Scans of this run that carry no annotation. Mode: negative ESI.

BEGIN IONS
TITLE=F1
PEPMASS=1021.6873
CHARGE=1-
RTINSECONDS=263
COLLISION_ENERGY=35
975.682 25
931.656 100
887.629 81
585.514 13
495.242 42
466.295 13
379.300 11
332.704 14
330.696 12
237.808 11
END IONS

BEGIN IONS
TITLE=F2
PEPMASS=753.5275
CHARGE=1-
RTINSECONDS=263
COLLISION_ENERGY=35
753.527 67
717.551 100
508.410 14
478.399 43
460.388 42
425.275 7
308.294 5
186.124 6
168.113 8
130.086 9
END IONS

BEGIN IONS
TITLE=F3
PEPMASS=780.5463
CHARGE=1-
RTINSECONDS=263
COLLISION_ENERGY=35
780.545 100
717.552 72
512.175 12
478.397 16
460.388 16
210.809 8
188.034 9
158.813 8
155.913 7
96.899 5
END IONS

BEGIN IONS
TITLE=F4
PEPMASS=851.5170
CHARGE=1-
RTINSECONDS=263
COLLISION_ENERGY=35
701.580 11
466.549 9
359.751 9
304.331 9
277.043 9
232.270 9
171.896 7
158.975 100
115.920 49
100.933 64
END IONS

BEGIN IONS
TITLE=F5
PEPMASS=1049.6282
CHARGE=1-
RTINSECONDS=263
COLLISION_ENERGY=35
1003.624 100
937.650 7
671.449 6
569.501 8
549.847 7
473.957 6
405.154 6
387.758 6
270.059 6
185.159 6
END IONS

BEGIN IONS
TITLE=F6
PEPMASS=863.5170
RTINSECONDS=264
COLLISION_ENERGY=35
710.315 37
710.244 41
689.830 38
450.106 41
446.996 40
420.753 37
168.959 38
158.975 39
115.920 60
100.933 100
END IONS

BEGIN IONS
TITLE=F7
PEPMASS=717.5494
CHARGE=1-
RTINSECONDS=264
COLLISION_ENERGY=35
717.553 100
657.496 54
595.436 35
478.402 56
460.389 56
441.847 33
369.676 30
100.951 27
END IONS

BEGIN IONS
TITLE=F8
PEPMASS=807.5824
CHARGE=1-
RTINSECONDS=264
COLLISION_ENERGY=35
761.414 22
717.552 100
508.411 20
487.046 13
478.399 44
460.388 38
323.016 11
315.721 11
153.991 9
119.062 10
END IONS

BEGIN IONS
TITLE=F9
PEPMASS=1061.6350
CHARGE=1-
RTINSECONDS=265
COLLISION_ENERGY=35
1015.628 100
814.951 14
480.793 14
251.907 12
247.062 12
185.013 11
END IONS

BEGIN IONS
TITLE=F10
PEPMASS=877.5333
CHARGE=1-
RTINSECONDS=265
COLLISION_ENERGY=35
586.929 2
158.975 100
116.928 2
115.920 42
100.933 77
99.925 3
END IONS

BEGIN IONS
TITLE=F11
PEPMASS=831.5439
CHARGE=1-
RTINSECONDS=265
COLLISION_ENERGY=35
539.641 6
512.099 7
441.758 6
428.706 6
344.064 7
319.378 6
281.886 5
160.017 5
119.991 5
112.985 100
END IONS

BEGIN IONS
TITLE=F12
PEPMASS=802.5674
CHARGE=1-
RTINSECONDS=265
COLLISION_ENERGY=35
717.551 100
625.826 4
508.410 20
478.399 35
460.389 34
425.275 6
324.768 4
186.124 5
168.113 6
130.087 8
END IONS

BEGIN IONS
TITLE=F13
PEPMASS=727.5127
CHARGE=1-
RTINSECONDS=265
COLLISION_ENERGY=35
727.518 63
691.541 100
482.397 11
452.387 24
434.376 32
425.276 11
368.730 9
168.114 11
130.087 11
112.985 10
END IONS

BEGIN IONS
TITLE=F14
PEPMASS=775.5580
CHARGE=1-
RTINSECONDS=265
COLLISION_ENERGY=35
761.937 32
730.554 100
691.535 59
629.641 30
517.660 33
505.421 36
367.905 34
346.859 31
338.263 33
252.749 33
END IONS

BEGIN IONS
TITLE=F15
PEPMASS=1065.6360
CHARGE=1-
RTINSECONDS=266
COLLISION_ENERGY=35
1065.630 11
1029.659 100
985.633 34
821.980 10
418.206 11
350.815 8
308.039 10
229.213 9
214.119 10
171.983 8
END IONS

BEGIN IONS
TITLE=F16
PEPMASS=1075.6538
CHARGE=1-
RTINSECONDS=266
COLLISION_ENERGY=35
1029.647 100
1023.193 9
985.631 11
647.868 6
580.161 7
366.969 7
356.386 6
343.934 6
288.132 6
263.260 6
END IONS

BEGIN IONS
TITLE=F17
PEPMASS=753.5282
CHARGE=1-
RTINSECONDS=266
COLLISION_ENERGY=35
753.526 68
717.550 100
508.409 17
478.399 39
460.388 42
425.274 7
312.264 5
186.123 6
168.113 7
130.086 7
END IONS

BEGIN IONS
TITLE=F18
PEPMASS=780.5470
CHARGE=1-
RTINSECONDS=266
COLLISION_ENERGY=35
780.545 100
744.565 28
720.539 21
717.551 38
659.016 20
620.070 20
572.509 23
547.801 21
473.547 20
254.946 20
END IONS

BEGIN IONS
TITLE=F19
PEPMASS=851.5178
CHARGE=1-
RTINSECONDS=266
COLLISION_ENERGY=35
796.664 56
407.255 52
296.965 59
178.043 51
167.031 42
162.145 47
158.975 100
115.920 37
104.872 27
100.933 71
END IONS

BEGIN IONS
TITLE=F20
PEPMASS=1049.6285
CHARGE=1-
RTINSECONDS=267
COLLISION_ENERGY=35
1003.624 100
836.532 3
697.331 3
671.451 4
554.237 3
542.395 3
425.182 3
407.170 3
365.158 3
295.907 3
END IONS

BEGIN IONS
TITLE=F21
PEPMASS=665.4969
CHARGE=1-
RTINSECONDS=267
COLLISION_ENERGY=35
665.497 100
619.487 7
489.430 20
429.034 4
371.269 3
303.069 3
140.011 4
123.116 3
98.891 3
END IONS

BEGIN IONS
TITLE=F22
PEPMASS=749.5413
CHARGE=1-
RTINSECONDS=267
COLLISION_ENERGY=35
703.535 100
586.385 9
540.683 10
492.415 24
487.155 10
478.401 14
474.405 20
460.388 10
183.116 7
139.871 5
END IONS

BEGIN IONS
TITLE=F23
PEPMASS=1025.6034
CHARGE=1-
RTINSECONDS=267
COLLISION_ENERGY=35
989.629 100
945.602 45
871.655 42
818.555 38
435.481 30
218.855 29
196.098 30
161.136 27
160.880 23
END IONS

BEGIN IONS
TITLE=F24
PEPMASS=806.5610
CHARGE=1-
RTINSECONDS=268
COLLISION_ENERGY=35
761.418 25
717.551 100
673.733 19
638.704 22
629.521 34
590.774 21
478.402 26
460.389 26
389.055 23
363.432 19
END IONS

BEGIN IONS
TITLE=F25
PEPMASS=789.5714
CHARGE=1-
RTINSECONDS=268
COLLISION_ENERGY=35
743.566 100
674.008 9
555.681 8
534.425 22
504.415 42
486.405 47
294.892 7
257.214 6
181.859 5
168.114 10
END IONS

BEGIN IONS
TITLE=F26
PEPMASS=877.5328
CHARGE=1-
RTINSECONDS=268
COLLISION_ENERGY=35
854.015 5
474.911 5
474.811 5
380.032 5
245.222 4
173.967 4
173.958 4
158.975 100
115.920 51
100.933 75
END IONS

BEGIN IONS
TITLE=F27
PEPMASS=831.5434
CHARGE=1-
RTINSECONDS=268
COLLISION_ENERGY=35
444.001 8
406.246 9
386.800 9
381.151 10
356.136 9
336.333 8
211.022 9
132.915 6
121.906 6
112.985 100
END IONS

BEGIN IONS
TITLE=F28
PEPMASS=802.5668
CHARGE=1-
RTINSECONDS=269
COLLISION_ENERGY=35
717.551 100
508.410 18
478.399 46
460.389 35
350.106 6
338.915 7
186.123 7
170.199 6
168.113 10
130.087 8
END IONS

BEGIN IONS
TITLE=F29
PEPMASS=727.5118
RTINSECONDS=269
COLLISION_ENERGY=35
727.516 42
691.541 100
400.734 18
131.983 20
131.132 20
112.986 43
86.106 21
END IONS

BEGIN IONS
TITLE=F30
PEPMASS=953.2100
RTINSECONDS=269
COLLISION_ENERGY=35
942.609 91
923.675 97
735.435 88
698.649 94
562.258 88
525.786 83
465.734 100
465.287 83
435.474 83
228.958 90
END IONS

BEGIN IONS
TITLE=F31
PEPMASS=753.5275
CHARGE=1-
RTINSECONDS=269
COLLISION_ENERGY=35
753.527 72
717.551 100
508.410 14
478.399 49
460.388 48
425.274 7
377.315 8
186.123 5
168.113 10
130.086 7
END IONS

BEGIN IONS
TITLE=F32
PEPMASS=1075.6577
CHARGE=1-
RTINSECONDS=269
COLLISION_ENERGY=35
1029.649 100
985.632 13
810.075 7
722.767 8
452.421 7
216.150 7
END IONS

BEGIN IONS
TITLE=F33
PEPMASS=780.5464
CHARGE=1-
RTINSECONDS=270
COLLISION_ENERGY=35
780.547 100
747.094 30
744.572 77
717.552 72
487.408 34
478.402 32
453.013 30
429.062 25
391.343 30
304.985 33
END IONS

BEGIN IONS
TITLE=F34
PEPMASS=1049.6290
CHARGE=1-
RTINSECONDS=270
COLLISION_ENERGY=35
1003.624 100
874.561 3
836.531 3
697.336 4
671.451 5
657.437 4
565.240 3
554.239 6
365.160 4
130.061 3
END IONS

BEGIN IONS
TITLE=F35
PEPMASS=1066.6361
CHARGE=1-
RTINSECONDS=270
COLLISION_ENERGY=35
1030.662 100
986.634 40
700.329 16
625.766 13
535.359 13
418.782 14
301.682 14
276.191 13
241.097 12
163.982 11
END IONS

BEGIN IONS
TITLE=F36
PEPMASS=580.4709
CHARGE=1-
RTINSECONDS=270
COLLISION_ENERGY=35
580.472 100
562.460 17
290.185 7
270.318 6
205.796 6
131.037 6
106.928 7
END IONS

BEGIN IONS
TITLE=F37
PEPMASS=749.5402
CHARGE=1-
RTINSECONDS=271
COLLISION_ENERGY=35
703.536 100
686.706 15
522.423 13
492.415 28
474.406 22
304.311 14
280.982 15
268.801 12
268.783 13
238.072 11
END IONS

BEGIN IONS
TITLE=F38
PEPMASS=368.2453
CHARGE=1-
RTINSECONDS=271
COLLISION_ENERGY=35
357.268 11
324.092 100
296.097 47
268.066 18
224.076 71
213.024 13
199.044 23
183.049 14
156.998 16
81.902 11
END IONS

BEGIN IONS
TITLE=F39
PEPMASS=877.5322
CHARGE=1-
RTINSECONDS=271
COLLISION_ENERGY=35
687.064 11
652.765 12
573.229 11
421.061 12
392.849 12
320.319 11
270.250 10
158.975 100
115.920 49
100.933 59
END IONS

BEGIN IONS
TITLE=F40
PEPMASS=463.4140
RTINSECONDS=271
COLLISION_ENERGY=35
463.414 100
309.805 17
237.127 16
229.910 20
227.201 56
202.969 17
199.170 20
197.154 20
188.168 18
174.956 25
END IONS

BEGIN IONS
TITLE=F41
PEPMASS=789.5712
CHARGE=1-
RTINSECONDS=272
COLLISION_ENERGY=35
773.565 7
743.567 100
544.021 7
534.425 19
504.416 31
486.405 31
469.131 8
194.177 7
168.114 10
130.086 9
END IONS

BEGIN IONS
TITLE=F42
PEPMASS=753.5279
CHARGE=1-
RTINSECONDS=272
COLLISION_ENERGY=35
753.527 73
717.550 100
508.409 15
478.399 43
474.404 6
460.388 36
425.275 8
377.315 6
168.113 7
130.087 6
END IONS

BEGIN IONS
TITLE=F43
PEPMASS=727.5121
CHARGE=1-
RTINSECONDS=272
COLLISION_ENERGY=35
727.517 85
691.542 100
676.625 11
602.994 13
542.830 12
466.403 49
448.393 40
442.665 11
425.055 13
112.986 15
END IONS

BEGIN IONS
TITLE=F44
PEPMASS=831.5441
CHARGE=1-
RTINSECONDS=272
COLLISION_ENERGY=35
753.025 23
501.977 16
286.218 18
275.886 17
138.102 16
127.109 14
112.985 100
109.144 13
94.010 9
END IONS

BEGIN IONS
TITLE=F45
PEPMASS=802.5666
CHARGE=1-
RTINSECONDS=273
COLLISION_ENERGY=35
776.228 20
717.549 100
460.390 28
401.440 18
398.866 20
382.879 21
362.033 23
312.265 19
307.855 20
298.811 19
END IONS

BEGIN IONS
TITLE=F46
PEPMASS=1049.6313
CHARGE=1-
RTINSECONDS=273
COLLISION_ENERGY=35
1036.770 5
1003.626 100
1000.257 6
959.624 7
787.674 6
365.161 5
263.787 6
250.256 6
240.083 6
173.834 6
END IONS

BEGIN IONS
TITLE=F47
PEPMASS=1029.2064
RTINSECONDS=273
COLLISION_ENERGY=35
194.895 100
139.823 75
136.047 80
124.038 72
END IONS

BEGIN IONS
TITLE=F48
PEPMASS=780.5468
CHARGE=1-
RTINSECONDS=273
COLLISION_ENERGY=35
780.545 100
744.575 57
717.552 48
507.799 40
435.444 44
285.865 43
177.877 33
126.929 26
114.105 24
109.992 23
END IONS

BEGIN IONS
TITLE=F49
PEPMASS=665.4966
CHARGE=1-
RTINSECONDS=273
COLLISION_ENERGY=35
665.496 100
619.487 15
489.432 34
217.791 12
181.789 13
93.060 10
END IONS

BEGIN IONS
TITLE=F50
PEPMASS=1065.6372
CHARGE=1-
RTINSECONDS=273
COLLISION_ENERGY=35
1030.661 100
897.032 36
407.058 34
402.905 35
372.335 35
361.366 32
330.935 34
224.202 31
176.186 28
136.176 25
END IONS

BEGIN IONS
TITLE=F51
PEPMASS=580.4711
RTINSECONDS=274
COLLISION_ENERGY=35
580.472 100
562.462 24
326.879 15
323.038 13
294.036 15
176.818 14
99.023 12
92.123 13
END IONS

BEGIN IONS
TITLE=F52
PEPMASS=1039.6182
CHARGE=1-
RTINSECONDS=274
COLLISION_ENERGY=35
1003.643 100
959.620 33
735.691 17
407.989 13
402.708 12
240.850 11
236.766 11
157.190 10
142.919 9
END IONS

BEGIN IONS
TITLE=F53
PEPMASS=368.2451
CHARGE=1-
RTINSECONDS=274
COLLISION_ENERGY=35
344.121 7
324.092 100
296.097 35
268.066 13
254.050 10
226.019 8
224.076 44
199.045 14
183.050 12
156.997 11
END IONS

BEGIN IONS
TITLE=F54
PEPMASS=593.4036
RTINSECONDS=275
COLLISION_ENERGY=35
423.990 96
353.730 100
346.871 96
160.003 89
111.094 92
106.008 94
83.866 100
END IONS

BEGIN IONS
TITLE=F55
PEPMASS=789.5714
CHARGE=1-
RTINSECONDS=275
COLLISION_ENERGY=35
743.567 100
534.426 24
504.415 34
486.405 33
376.775 6
161.015 6
155.898 5
145.073 6
143.094 5
130.086 6
END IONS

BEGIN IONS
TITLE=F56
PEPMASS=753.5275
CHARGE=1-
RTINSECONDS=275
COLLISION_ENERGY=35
718.555 100
712.248 13
526.765 12
525.888 13
493.418 16
475.407 17
462.813 13
387.708 12
317.127 12
138.025 10
END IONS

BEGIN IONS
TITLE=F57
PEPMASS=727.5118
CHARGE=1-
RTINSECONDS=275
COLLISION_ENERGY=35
727.519 68
691.541 100
541.503 12
496.416 20
466.404 52
448.391 39
112.986 20
102.075 11
84.882 12
84.045 11
END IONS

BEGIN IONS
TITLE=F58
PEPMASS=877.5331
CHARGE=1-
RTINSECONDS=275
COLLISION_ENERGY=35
831.650 23
360.056 21
314.191 23
274.767 22
158.975 100
134.142 16
133.916 16
122.922 13
115.920 64
100.933 90
END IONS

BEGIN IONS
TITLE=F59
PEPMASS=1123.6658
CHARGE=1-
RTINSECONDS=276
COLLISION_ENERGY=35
1077.660 100
1033.631 42
973.814 18
717.464 17
596.355 17
524.522 18
386.204 16
373.228 17
287.687 16
180.135 14
END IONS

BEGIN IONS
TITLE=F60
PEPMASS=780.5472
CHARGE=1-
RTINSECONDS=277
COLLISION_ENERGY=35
780.547 100
744.572 88
733.354 37
272.913 43
235.943 31
224.800 33
201.806 37
199.885 38
182.019 28
126.925 27
END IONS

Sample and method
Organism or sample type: Homo sapiens
Acquired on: Obitrap ID-X Tribrid
Run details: decomposition stage: Skeletonised; method: HILIC, negative ESI, metabolomics; material: tibial bone; clinical group: deceased body donor; time: 834 days post-mortem
Dataset: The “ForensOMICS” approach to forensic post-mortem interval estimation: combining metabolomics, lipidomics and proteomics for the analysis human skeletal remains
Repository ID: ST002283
